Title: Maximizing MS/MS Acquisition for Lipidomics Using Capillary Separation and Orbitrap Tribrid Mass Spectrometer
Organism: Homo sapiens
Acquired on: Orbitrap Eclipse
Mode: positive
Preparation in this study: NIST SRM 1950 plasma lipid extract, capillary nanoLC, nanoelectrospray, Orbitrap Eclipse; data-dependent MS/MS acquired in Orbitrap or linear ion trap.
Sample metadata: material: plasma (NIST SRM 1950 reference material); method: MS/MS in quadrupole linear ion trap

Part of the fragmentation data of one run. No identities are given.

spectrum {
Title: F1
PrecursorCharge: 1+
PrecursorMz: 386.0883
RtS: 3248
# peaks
* 72.985;17
* 74.103;16
* 91.031;19
* 221.034;21
* 222.071;31
* 225.086;62
* 226.037;83
* 239.011;25
* 239.938;37
* 357.755;100
}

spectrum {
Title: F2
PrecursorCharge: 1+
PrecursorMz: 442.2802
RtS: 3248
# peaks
* 58.917;7
* 73.906;5
* 88.086;100
* 98.962;25
* 99.984;9
* 102.119;36
* 116.969;5
* 151.147;4
* 353.077;13
* 357.891;4
}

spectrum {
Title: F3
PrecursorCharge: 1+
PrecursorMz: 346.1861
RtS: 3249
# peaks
* 73.944;99
* 80.918;99
* 87.006;77
* 87.940;75
* 109.083;86
* 186.200;69
* 206.123;78
* 211.092;95
* 304.284;66
* 317.925;100
}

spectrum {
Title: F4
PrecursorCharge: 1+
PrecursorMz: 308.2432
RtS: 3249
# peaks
* 56.956;71
* 59.006;67
* 73.020;17
* 95.105;20
* 98.984;13
* 101.112;100
* 157.151;13
* 252.222;19
* 273.014;16
* 290.172;14
}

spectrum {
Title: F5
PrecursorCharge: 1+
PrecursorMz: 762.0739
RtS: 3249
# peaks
* 87.972;100
* 149.084;33
* 184.096;71
* 224.973;29
* 299.115;54
* 301.070;37
* 302.066;31
* 417.071;28
* 431.174;31
* 505.150;24
}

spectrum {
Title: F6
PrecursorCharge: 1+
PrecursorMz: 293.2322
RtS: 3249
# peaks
* 56.929;11
* 58.997;18
* 95.021;6
* 101.018;100
* 109.044;7
* 123.050;54
* 149.022;22
* 197.153;12
* 247.136;6
* 275.174;11
}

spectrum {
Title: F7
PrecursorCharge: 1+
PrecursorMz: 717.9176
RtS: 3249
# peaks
* 356.888;50
* 428.851;90
* 470.804;86
* 495.765;61
* 498.848;45
* 512.919;71
* 523.866;100
* 565.922;46
* 580.925;52
* 608.139;43
}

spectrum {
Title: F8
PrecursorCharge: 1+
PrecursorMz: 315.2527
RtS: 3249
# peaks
* 55.023;77
* 56.957;42
* 71.053;27
* 81.052;63
* 91.016;68
* 92.096;39
* 139.141;97
* 148.977;68
* 203.103;100
* 226.087;99
}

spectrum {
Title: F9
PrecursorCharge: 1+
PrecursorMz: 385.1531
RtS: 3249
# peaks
* 73.030;25
* 148.930;20
* 223.093;38
* 225.045;62
* 225.899;24
* 227.082;100
* 239.088;27
* 241.127;22
* 301.088;21
* 358.744;59
}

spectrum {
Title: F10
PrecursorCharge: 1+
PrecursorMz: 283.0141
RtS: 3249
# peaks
* 54.899;10
* 88.115;36
* 142.072;100
}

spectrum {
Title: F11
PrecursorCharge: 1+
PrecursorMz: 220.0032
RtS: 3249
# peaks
* 94.994;74
* 96.051;100
* 105.024;22
* 132.880;15
* 140.933;29
* 141.908;27
* 158.915;25
* 159.893;26
* 177.964;77
* 202.080;18
}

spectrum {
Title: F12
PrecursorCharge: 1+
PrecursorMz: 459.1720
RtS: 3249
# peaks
* 149.026;49
* 166.995;63
* 167.950;35
* 221.069;56
* 225.098;77
* 226.064;74
* 239.062;100
* 240.092;42
* 299.040;47
* 300.029;77
}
